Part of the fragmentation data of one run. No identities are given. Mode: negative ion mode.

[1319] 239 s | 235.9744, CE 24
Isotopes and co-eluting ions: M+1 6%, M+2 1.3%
* 59.0125 -> 100;
* 60.0159 -> 2;
* 191.9837 -> 6;
* 207.9522 -> 4;
* 208.9501 -> 3;
* 235.9736 -> 3

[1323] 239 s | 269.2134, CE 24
* 59.0126 -> 83;
* 267.2347 -> 28;
* 269.2133 -> 100

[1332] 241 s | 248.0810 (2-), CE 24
* 54.9472 -> 9;
* 77.6858 -> 10;
* 82.2443 -> 10;
* 84.1947 -> 9;
* 115.9980 -> 10;
* 132.8106 -> 12;
* 243.3288 -> 11;
* 248.0803 -> 100;
* 431.8917 -> 11;
* 457.7475 -> 10

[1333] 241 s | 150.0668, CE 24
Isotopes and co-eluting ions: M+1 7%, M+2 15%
* 55.9467 -> 36;
* 61.9869 -> 39;
* 65.0131 -> 100;
* 65.9972 -> 95;
* 72.9120 -> 34;
* 92.0244 -> 43;
* 94.0574 -> 36;
* 118.8987 -> 85;
* 150.0667 -> 68

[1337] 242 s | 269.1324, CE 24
* 59.0126 -> 92;
* 71.9156 -> 15;
* 267.2339 -> 39;
* 269.1320 -> 100

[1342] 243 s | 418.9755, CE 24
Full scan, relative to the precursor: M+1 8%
* 168.9885 -> 100;
* 202.0306 -> 42;
* 218.9868 -> 53;
* 343.9716 -> 45

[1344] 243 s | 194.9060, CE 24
* 66.9278 -> 10;
* 99.9748 -> 11;
* 109.0403 -> 10;
* 176.8946 -> 29;
* 186.8716 -> 12;
* 193.0868 -> 53;
* 194.9055 -> 100

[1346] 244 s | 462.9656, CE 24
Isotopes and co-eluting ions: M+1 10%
* 54.3966 -> 45;
* 54.8808 -> 56;
* 100.5092 -> 56;
* 101.5198 -> 65;
* 168.9882 -> 100;
* 208.3187 -> 67;
* 218.9864 -> 81;
* 268.1762 -> 57

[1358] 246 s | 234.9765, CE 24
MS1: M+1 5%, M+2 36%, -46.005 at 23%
* 59.0125 -> 100;
* 174.9543 -> 1;
* 175.9624 -> 2;
* 190.9852 -> 1;
* 191.9836 -> 7;
* 207.9525 -> 4;
* 208.9505 -> 2;
* 234.9764 -> 2

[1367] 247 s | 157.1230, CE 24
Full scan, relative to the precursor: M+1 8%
* 57.9743 -> 4;
* 59.0125 -> 15;
* 98.9380 -> 5;
* 100.9326 -> 15;
* 113.0960 -> 7;
* 113.9254 -> 12;
* 115.9197 -> 55;
* 130.0402 -> 4;
* 139.0762 -> 6;
* 157.1228 -> 100

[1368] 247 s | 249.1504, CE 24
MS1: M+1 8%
* 66.9976 -> 9;
* 117.0469 -> 12;
* 122.0092 -> 10;
* 164.0871 -> 9;
* 172.1504 -> 10;
* 184.0008 -> 18;
* 249.1499 -> 100

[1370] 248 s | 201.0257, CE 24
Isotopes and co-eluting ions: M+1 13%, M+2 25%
* 59.0125 -> 100;
* 62.0662 -> 5;
* 65.0127 -> 5;
* 116.9274 -> 31;
* 157.0343 -> 7;
* 174.9893 -> 8;
* 199.1342 -> 12;
* 199.1702 -> 73;
* 201.0253 -> 23

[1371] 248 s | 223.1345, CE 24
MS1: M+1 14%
* 59.0125 -> 66;
* 166.0630 -> 21;
* 173.0072 -> 11;
* 174.9543 -> 18;
* 176.9499 -> 28;
* 177.9674 -> 100;
* 195.1380 -> 24;
* 223.1345 -> 81

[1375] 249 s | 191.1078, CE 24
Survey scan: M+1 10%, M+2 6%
* 60.0525 -> 8;
* 86.0366 -> 10;
* 160.9763 -> 41;
* 175.8026 -> 9;
* 183.8399 -> 10;
* 191.1075 -> 100

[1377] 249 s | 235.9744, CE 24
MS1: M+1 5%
* 59.0125 -> 100;
* 60.0157 -> 2;
* 190.9856 -> 1;
* 191.9834 -> 5;
* 207.9522 -> 4;
* 208.9505 -> 3;
* 209.9483 -> 2;
* 235.9750 -> 3

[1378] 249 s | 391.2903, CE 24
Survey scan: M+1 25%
* 58.9690 -> 8;
* 59.0126 -> 100;
* 87.9408 -> 10;
* 156.1112 -> 12;
* 173.8119 -> 12;
* 249.8796 -> 11

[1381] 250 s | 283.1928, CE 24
* 74.9647 -> 20;
* 97.0157 -> 62;
* 122.9965 -> 17;
* 160.1969 -> 18;
* 200.9546 -> 33;
* 214.8997 -> 18;
* 239.2023 -> 49;
* 264.1970 -> 46;
* 281.2494 -> 100;
* 283.1938 -> 64

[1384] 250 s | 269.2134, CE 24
* 59.0125 -> 73;
* 66.9412 -> 12;
* 115.0471 -> 14;
* 223.1769 -> 13;
* 269.2136 -> 100

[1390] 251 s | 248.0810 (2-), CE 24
* 53.0264 -> 11;
* 63.4922 -> 11;
* 69.6482 -> 11;
* 127.6526 -> 15;
* 141.0171 -> 14;
* 151.9135 -> 13;
* 191.3609 -> 15;
* 209.6896 -> 18;
* 237.9687 -> 14;
* 248.0802 -> 100

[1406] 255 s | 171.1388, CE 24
* 52.9964 -> 5;
* 61.9868 -> 6;
* 80.0969 -> 6;
* 83.0237 -> 10;
* 89.0231 -> 11;
* 92.0755 -> 8;
* 105.9191 -> 7;
* 127.1117 -> 23;
* 153.0916 -> 10;
* 171.1385 -> 100

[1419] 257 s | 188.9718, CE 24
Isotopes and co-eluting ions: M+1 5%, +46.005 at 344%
* 59.0124 -> 18;
* 125.0967 -> 10;
* 146.9599 -> 13;
* 159.0142 -> 17;
* 160.9759 -> 100;
* 178.8365 -> 9;
* 188.9722 -> 12

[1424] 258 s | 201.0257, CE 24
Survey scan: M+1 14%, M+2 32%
* 59.0125 -> 100;
* 116.9277 -> 45;
* 122.1336 -> 9;
* 161.8516 -> 8;
* 199.1339 -> 35;
* 199.1700 -> 77;
* 201.0259 -> 26

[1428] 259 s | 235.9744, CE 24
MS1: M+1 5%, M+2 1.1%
* 59.0125 -> 100;
* 60.0158 -> 2;
* 174.9525 -> 1;
* 190.9865 -> 1;
* 191.9835 -> 6;
* 207.9529 -> 3;
* 208.9508 -> 2;
* 209.9482 -> 2;
* 235.9745 -> 3

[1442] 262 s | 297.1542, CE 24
* 57.0042 -> 17;
* 89.9704 -> 19;
* 97.8737 -> 22;
* 137.1496 -> 19;
* 147.0241 -> 25;
* 291.2595 -> 21;
* 297.1537 -> 100

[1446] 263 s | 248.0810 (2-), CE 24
* 59.0122 -> 21;
* 60.4197 -> 17;
* 61.3137 -> 21;
* 72.6614 -> 19;
* 116.8513 -> 21;
* 118.3091 -> 25;
* 144.8030 -> 19;
* 147.0324 -> 21;
* 248.0811 -> 100;
* 418.3910 -> 21

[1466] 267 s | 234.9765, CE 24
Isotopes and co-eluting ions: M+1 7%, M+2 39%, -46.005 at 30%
* 59.0125 -> 100;
* 60.0159 -> 1;
* 87.8820 -> 1;
* 131.9988 -> 1;
* 162.1637 -> 1;
* 190.9855 -> 2;
* 191.9832 -> 7;
* 207.9522 -> 5;
* 208.9503 -> 2;
* 234.9756 -> 2

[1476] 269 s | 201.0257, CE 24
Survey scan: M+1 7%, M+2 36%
* 59.0125 -> 100;
* 116.9275 -> 31;
* 148.8260 -> 8;
* 157.0351 -> 8;
* 199.1337 -> 13;
* 199.1700 -> 62;
* 201.0253 -> 30

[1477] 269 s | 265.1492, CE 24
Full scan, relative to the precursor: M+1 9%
* 62.0592 -> 9;
* 96.9591 -> 14;
* 135.9259 -> 11;
* 182.2180 -> 12;
* 265.1482 -> 100

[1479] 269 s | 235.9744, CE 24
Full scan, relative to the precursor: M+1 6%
* 59.0125 -> 100;
* 60.0159 -> 2;
* 141.9180 -> 1;
* 190.9860 -> 2;
* 191.9833 -> 6;
* 207.9525 -> 4;
* 208.9520 -> 2;
* 235.9747 -> 2

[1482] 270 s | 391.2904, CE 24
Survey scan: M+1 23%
* 59.0125 -> 100;
* 74.3221 -> 7;
* 77.1603 -> 8;
* 159.9558 -> 9;
* 283.0616 -> 11;
* 324.4910 -> 9

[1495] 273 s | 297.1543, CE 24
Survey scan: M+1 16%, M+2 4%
* 57.0171 -> 4;
* 80.1085 -> 4;
* 104.8489 -> 4;
* 117.0474 -> 5;
* 119.9647 -> 5;
* 213.2182 -> 5;
* 214.8977 -> 7;
* 297.1542 -> 100

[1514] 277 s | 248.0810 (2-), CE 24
* 59.0126 -> 12;
* 65.6891 -> 12;
* 117.7935 -> 15;
* 123.3010 -> 14;
* 133.1545 -> 15;
* 143.2678 -> 17;
* 169.0868 -> 14;
* 187.0001 -> 13;
* 248.0810 -> 100;
* 457.8762 -> 18

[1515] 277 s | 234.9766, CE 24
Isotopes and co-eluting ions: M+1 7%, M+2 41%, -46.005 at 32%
* 51.9930 -> 1;
* 59.0125 -> 100;
* 190.9857 -> 2;
* 191.9835 -> 10;
* 201.0958 -> 1;
* 207.9522 -> 4;
* 208.9504 -> 4;
* 234.9772 -> 2

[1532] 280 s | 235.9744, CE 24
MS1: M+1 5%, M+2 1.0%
* 59.0126 -> 100;
* 60.0158 -> 1;
* 155.9873 -> 1;
* 191.9832 -> 7;
* 192.9824 -> 2;
* 207.9527 -> 4;
* 208.9506 -> 3;
* 235.9739 -> 4

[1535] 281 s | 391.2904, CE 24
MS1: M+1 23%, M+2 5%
* 59.0125 -> 100;
* 190.1453 -> 9;
* 242.1978 -> 9;
* 356.9042 -> 8

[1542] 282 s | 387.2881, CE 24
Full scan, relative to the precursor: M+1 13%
* 54.0781 -> 61;
* 63.0378 -> 65;
* 92.0767 -> 100;
* 112.9558 -> 74;
* 247.9280 -> 88

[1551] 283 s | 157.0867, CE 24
* 59.0124 -> 20;
* 76.9411 -> 6;
* 99.9247 -> 9;
* 100.9325 -> 28;
* 113.0961 -> 11;
* 113.9252 -> 20;
* 115.9197 -> 100;
* 116.9267 -> 7;
* 140.0684 -> 5;
* 157.0864 -> 42

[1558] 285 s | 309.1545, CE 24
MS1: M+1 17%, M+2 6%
* 56.0726 -> 13;
* 142.0677 -> 15;
* 146.1878 -> 14;
* 206.2344 -> 14;
* 249.0397 -> 14;
* 305.0530 -> 16;
* 309.1528 -> 100

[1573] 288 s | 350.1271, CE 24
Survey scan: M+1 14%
* 61.9869 -> 8;
* 201.0423 -> 4;
* 207.7652 -> 5;
* 232.9988 -> 4;
* 265.1486 -> 100;
* 266.1523 -> 20;
* 350.1269 -> 5

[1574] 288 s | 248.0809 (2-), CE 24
* 156.2387 -> 15;
* 168.4980 -> 15;
* 168.7165 -> 17;
* 209.3221 -> 16;
* 217.4783 -> 16;
* 248.0800 -> 100;
* 254.7910 -> 16;
* 257.6938 -> 15;
* 309.9185 -> 16;
* 310.2065 -> 15

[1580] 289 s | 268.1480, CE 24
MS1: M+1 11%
* 96.9589 -> 18;
* 98.9546 -> 10;
* 98.9630 -> 2;
* 266.1519 -> 100;
* 268.1479 -> 9

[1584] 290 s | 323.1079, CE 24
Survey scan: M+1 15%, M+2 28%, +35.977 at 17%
* 62.1823 -> 12;
* 65.8426 -> 12;
* 67.4148 -> 11;
* 80.1004 -> 11;
* 83.5520 -> 12;
* 136.5226 -> 12;
* 144.3013 -> 14;
* 164.6983 -> 12;
* 265.1492 -> 100;
* 316.6532 -> 13

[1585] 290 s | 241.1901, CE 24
* 59.0125 -> 90;
* 61.9870 -> 100;
* 111.9191 -> 42;
* 116.9273 -> 88;
* 134.8260 -> 50;
* 239.2015 -> 73

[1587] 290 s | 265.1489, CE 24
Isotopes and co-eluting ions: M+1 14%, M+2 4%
* 96.9589 -> 13;
* 265.1485 -> 100

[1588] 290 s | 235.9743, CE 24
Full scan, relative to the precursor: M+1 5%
* 59.0125 -> 100;
* 60.0162 -> 1;
* 63.0791 -> 1;
* 64.0452 -> 1;
* 92.0754 -> 4;
* 162.2094 -> 1;
* 191.9844 -> 7;
* 207.9518 -> 3;
* 209.9484 -> 2;
* 235.9740 -> 3

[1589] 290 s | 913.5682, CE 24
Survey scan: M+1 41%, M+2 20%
* 92.0747 -> 1;
* 265.1486 -> 100;
* 266.1518 -> 9

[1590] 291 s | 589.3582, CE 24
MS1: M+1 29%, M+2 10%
* 92.0742 -> 2;
* 94.8705 -> 1;
* 96.9590 -> 2;
* 213.1966 -> 1;
* 225.1354 -> 1;
* 265.1485 -> 100;
* 266.1522 -> 11;
* 348.4170 -> 1;
* 460.3346 -> 1

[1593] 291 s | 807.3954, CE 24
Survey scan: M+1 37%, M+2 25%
* 92.0761 -> 10;
* 115.9195 -> 5;
* 158.9746 -> 10;
* 180.8902 -> 7;
* 265.1486 -> 100;
* 266.1525 -> 15;
* 312.0664 -> 6;
* 365.0729 -> 6;
* 611.8340 -> 7;
* 643.3375 -> 5

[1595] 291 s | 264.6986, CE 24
* 96.9589 -> 100

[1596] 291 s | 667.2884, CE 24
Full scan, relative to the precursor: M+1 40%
* 69.0963 -> 13;
* 97.0577 -> 13;
* 98.0871 -> 14;
* 100.8532 -> 16;
* 265.1489 -> 100

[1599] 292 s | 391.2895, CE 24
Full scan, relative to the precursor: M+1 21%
* 59.0126 -> 100;
* 71.2800 -> 5;
* 97.3957 -> 8;
* 102.3252 -> 6

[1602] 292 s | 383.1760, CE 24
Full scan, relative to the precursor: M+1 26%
* 55.5339 -> 16;
* 59.0126 -> 100;
* 60.3897 -> 14;
* 119.4721 -> 19;
* 126.4697 -> 17;
* 148.2235 -> 19;
* 266.2522 -> 23;
* 275.5081 -> 17

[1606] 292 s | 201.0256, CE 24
* 59.0125 -> 100;
* 61.9870 -> 17;
* 99.9243 -> 16;
* 116.9274 -> 38;
* 134.9190 -> 10;
* 159.8938 -> 14;
* 168.8631 -> 9;
* 199.1343 -> 32;
* 199.1700 -> 60;
* 201.0258 -> 35

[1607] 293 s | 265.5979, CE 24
* 96.9589 -> 100

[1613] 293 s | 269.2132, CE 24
* 59.0124 -> 23;
* 98.9548 -> 24;
* 222.1606 -> 5;
* 237.8715 -> 5;
* 267.1446 -> 100;
* 267.2342 -> 9;
* 269.2136 -> 50

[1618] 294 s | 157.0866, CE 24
* 57.9742 -> 5;
* 59.0124 -> 18;
* 98.9381 -> 5;
* 99.9243 -> 8;
* 100.9323 -> 25;
* 113.0962 -> 13;
* 113.9252 -> 23;
* 115.9198 -> 100;
* 116.9273 -> 7;
* 157.0865 -> 35

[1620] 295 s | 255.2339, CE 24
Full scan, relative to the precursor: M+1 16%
* 253.2174 -> 2;
* 255.2335 -> 100

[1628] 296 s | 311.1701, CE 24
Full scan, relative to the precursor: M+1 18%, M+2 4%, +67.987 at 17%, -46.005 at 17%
* 76.9620 -> 7;
* 166.1248 -> 9;
* 197.0946 -> 9;
* 309.1548 -> 18;
* 311.1696 -> 100

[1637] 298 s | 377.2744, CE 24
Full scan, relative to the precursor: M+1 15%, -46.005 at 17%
* 57.6221 -> 70;
* 65.8743 -> 68;
* 66.5118 -> 62;
* 88.0319 -> 75;
* 119.4798 -> 72;
* 119.7185 -> 82;
* 146.7761 -> 89;
* 233.8035 -> 97;
* 269.1615 -> 100

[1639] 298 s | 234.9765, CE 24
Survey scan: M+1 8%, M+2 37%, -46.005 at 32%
* 59.0125 -> 100;
* 99.0783 -> 1;
* 175.1966 -> 1;
* 177.0544 -> 1;
* 191.9835 -> 8;
* 207.9523 -> 4;
* 208.9506 -> 2

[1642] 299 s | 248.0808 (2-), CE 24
* 67.3656 -> 13;
* 104.3012 -> 16;
* 141.0169 -> 19;
* 216.3751 -> 16;
* 248.0802 -> 100;
* 363.1349 -> 19

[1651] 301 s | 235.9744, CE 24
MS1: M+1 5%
* 59.0125 -> 100;
* 60.0157 -> 3;
* 175.9621 -> 2;
* 177.9562 -> 1;
* 180.0608 -> 1;
* 191.9838 -> 7;
* 207.9532 -> 3;
* 208.9510 -> 2;
* 209.9476 -> 2;
* 235.9751 -> 3

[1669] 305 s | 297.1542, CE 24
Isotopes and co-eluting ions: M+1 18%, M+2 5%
* 183.0127 -> 2;
* 297.1537 -> 100

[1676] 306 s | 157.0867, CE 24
* 57.9744 -> 8;
* 59.0124 -> 18;
* 73.9468 -> 6;
* 98.9380 -> 9;
* 99.9246 -> 7;
* 100.9324 -> 31;
* 113.0962 -> 15;
* 113.9253 -> 33;
* 115.9197 -> 100;
* 157.0865 -> 35

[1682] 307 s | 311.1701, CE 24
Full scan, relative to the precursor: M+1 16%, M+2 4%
* 56.9951 -> 2;
* 59.0126 -> 3;
* 72.8813 -> 2;
* 133.1125 -> 2;
* 265.0348 -> 3;
* 299.3244 -> 2;
* 311.1696 -> 100

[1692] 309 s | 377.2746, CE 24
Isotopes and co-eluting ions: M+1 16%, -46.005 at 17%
* 71.2451 -> 74;
* 72.1075 -> 80;
* 73.7238 -> 88;
* 82.1856 -> 80;
* 83.2355 -> 79;
* 85.2695 -> 84;
* 86.1443 -> 100;
* 122.0397 -> 78;
* 140.3811 -> 89

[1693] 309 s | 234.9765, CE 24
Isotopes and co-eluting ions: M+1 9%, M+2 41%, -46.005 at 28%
* 59.0125 -> 100;
* 60.0159 -> 1;
* 102.0892 -> 1;
* 174.9542 -> 2;
* 189.8764 -> 2;
* 190.9852 -> 2;
* 191.9834 -> 7;
* 207.9520 -> 4;
* 208.9499 -> 2;
* 234.9750 -> 2

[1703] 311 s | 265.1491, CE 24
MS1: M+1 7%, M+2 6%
* 61.9871 -> 16;
* 92.0753 -> 18;
* 131.9335 -> 14;
* 265.1483 -> 100

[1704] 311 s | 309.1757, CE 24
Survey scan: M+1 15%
* 52.0495 -> 8;
* 68.9081 -> 9;
* 85.0188 -> 10;
* 190.7914 -> 11;
* 190.8614 -> 11;
* 197.2002 -> 10;
* 309.1774 -> 100

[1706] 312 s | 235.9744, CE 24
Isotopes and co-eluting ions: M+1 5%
* 59.0125 -> 100;
* 60.0159 -> 2;
* 71.9761 -> 1;
* 190.9861 -> 2;
* 191.9839 -> 8;
* 207.9521 -> 3;
* 209.9478 -> 3;
* 235.9747 -> 2

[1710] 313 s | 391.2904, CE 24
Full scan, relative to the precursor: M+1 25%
* 59.0125 -> 100;
* 128.0436 -> 5;
* 220.1413 -> 6;
* 224.9882 -> 5;
* 316.8184 -> 6;
* 386.2559 -> 5

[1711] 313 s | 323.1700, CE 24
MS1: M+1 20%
* 54.0726 -> 12;
* 61.9868 -> 15;
* 191.0563 -> 29;
* 323.1696 -> 100

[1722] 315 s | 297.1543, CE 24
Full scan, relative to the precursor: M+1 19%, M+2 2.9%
* 72.9421 -> 2;
* 77.0453 -> 2;
* 139.1346 -> 2;
* 297.1537 -> 100

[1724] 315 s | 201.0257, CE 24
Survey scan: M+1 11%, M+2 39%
* 53.0716 -> 9;
* 59.0126 -> 100;
* 63.0869 -> 10;
* 116.9276 -> 60;
* 156.1583 -> 13;
* 199.1336 -> 35;
* 199.1705 -> 93;
* 201.0256 -> 22

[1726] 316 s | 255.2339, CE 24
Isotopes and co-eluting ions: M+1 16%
* 253.2176 -> 1;
* 255.2335 -> 100

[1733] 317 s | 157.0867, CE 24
* 57.9743 -> 7;
* 59.0124 -> 21;
* 98.9380 -> 10;
* 99.9249 -> 8;
* 100.9325 -> 36;
* 113.0959 -> 8;
* 113.9253 -> 25;
* 115.9197 -> 100;
* 116.9280 -> 8;
* 157.0866 -> 37

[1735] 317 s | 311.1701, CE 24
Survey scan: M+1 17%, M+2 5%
* 62.9767 -> 1;
* 92.0731 -> 1;
* 145.8193 -> 1;
* 151.9400 -> 1;
* 177.9448 -> 1;
* 309.1753 -> 4;
* 311.1696 -> 100

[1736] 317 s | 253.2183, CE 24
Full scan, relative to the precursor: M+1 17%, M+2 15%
* 93.3821 -> 12;
* 96.6111 -> 11;
* 117.7466 -> 11;
* 119.7494 -> 11;
* 177.2764 -> 12;
* 192.1031 -> 11;
* 253.2181 -> 100

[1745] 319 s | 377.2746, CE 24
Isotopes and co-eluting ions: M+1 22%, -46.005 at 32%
* 53.9527 -> 69;
* 139.0087 -> 68;
* 202.8555 -> 78;
* 241.7833 -> 100;
* 317.1025 -> 77;
* 369.2715 -> 83

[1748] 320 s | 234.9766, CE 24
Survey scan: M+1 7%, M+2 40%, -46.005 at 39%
* 59.0126 -> 100;
* 60.0159 -> 2;
* 130.8505 -> 2;
* 141.1783 -> 2;
* 173.0472 -> 2;
* 190.9852 -> 2;
* 191.9835 -> 10;
* 207.9524 -> 4;
* 233.1556 -> 2;
* 234.9766 -> 4

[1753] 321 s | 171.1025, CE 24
* 57.0330 -> 8;
* 59.0122 -> 12;
* 83.0236 -> 8;
* 89.0234 -> 16;
* 110.1461 -> 8;
* 125.0965 -> 10;
* 127.1117 -> 23;
* 168.9884 -> 8;
* 169.1225 -> 11;
* 171.1023 -> 100

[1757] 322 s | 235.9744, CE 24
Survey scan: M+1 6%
* 59.0125 -> 100;
* 92.0755 -> 2;
* 126.9352 -> 2;
* 175.9626 -> 2;
* 189.8763 -> 2;
* 191.9841 -> 5;
* 207.9514 -> 3;
* 208.9516 -> 2;
* 209.9475 -> 2;
* 235.9734 -> 3

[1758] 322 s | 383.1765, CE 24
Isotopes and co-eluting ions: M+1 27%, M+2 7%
* 59.0125 -> 100;
* 92.0739 -> 26;
* 218.0967 -> 18;
* 323.1539 -> 26

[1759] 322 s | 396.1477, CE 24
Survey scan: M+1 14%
* 61.9869 -> 14;
* 90.1073 -> 11;
* 180.0433 -> 11;
* 183.7992 -> 13;
* 245.0957 -> 10;
* 301.7853 -> 11;
* 311.1700 -> 100;
* 312.1713 -> 24;
* 343.9110 -> 13;
* 369.6719 -> 12

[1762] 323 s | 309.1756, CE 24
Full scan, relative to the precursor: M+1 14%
* 61.9872 -> 2;
* 65.9865 -> 2;
* 67.0260 -> 1;
* 86.8933 -> 2;
* 92.0754 -> 2;
* 96.9590 -> 6;
* 309.1754 -> 100

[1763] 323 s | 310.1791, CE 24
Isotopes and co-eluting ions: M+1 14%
* 92.9946 -> 12;
* 96.9587 -> 19;
* 112.0291 -> 11;
* 183.0114 -> 81;
* 216.1662 -> 12;
* 286.1522 -> 15;
* 303.7136 -> 14;
* 310.1796 -> 100

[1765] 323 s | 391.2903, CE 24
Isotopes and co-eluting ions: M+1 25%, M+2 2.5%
* 57.5772 -> 6;
* 59.0125 -> 100;
* 85.5369 -> 5;
* 93.4232 -> 4;
* 98.7517 -> 5;
* 133.6551 -> 5;
* 142.4334 -> 5;
* 310.4399 -> 5;
* 354.6952 -> 5;
* 372.5570 -> 6

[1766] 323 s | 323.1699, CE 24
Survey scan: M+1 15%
* 75.9537 -> 13;
* 82.0787 -> 13;
* 93.8960 -> 16;
* 129.8581 -> 14;
* 323.1700 -> 100

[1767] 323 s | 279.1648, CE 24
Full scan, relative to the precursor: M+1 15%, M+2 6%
* 92.0754 -> 9;
* 96.9586 -> 10;
* 279.1643 -> 100

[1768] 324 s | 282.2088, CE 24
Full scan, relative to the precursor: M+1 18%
* 239.2006 -> 38;
* 282.2083 -> 100

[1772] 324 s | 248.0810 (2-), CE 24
* 52.8781 -> 12;
* 65.6935 -> 16;
* 82.6547 -> 13;
* 93.5192 -> 15;
* 103.3072 -> 15;
* 151.0115 -> 14;
* 177.6988 -> 16;
* 248.0806 -> 100;
* 326.2304 -> 18;
* 397.7709 -> 22

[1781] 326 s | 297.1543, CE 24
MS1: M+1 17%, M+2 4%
* 95.1112 -> 3;
* 148.8786 -> 2;
* 184.1021 -> 2;
* 193.1102 -> 3;
* 288.3092 -> 2;
* 297.1537 -> 100

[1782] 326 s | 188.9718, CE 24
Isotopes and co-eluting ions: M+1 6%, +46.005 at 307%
* 59.0124 -> 12;
* 146.9599 -> 17;
* 159.0146 -> 27;
* 160.9761 -> 100;
* 187.0976 -> 18;
* 188.9720 -> 16

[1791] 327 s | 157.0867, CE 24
* 57.9743 -> 8;
* 59.0124 -> 18;
* 98.9376 -> 6;
* 100.9322 -> 30;
* 113.0960 -> 12;
* 113.9251 -> 16;
* 115.9197 -> 100;
* 116.9276 -> 7;
* 139.0766 -> 6;
* 157.0865 -> 35

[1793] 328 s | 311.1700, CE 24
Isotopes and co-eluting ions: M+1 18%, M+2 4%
* 183.0114 -> 2;
* 311.1696 -> 100

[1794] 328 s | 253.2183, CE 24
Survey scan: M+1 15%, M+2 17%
* 54.8299 -> 21;
* 65.5127 -> 19;
* 111.4258 -> 24;
* 118.7413 -> 19;
* 120.1331 -> 21;
* 150.5270 -> 21;
* 158.5291 -> 22;
* 220.6990 -> 27;
* 235.5024 -> 22;
* 253.2179 -> 100

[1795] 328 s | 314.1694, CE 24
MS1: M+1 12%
* 86.0562 -> 1;
* 89.0973 -> 1;
* 92.0767 -> 2;
* 119.8963 -> 2;
* 147.0727 -> 2;
* 267.2602 -> 2;
* 312.1359 -> 2;
* 312.1729 -> 100;
* 312.2100 -> 4;
* 314.1682 -> 10

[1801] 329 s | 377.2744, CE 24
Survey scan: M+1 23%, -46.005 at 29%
* 51.0695 -> 75;
* 62.9529 -> 86;
* 92.0773 -> 96;
* 224.2057 -> 100

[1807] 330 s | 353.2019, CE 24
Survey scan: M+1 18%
* 55.9999 -> 14;
* 57.0749 -> 17;
* 71.8962 -> 18;
* 92.9886 -> 18;
* 316.2705 -> 21;
* 353.2018 -> 100

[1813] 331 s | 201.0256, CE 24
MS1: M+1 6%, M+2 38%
* 59.0125 -> 100;
* 61.9870 -> 13;
* 116.9278 -> 54;
* 191.8130 -> 10;
* 199.1337 -> 33;
* 199.1704 -> 95;
* 201.0255 -> 25

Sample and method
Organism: Homo sapiens
Mass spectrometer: Thermo Q Exactive Orbitrap
This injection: genotype: IFITM3 overexpression; material: cultured cells; strain: K562; group: K562 Oe-IFITM3; chromatography: Reversed phase; ACQUITY UPLC HSS T3 (150 x 2.1mm,1.8um)
Study: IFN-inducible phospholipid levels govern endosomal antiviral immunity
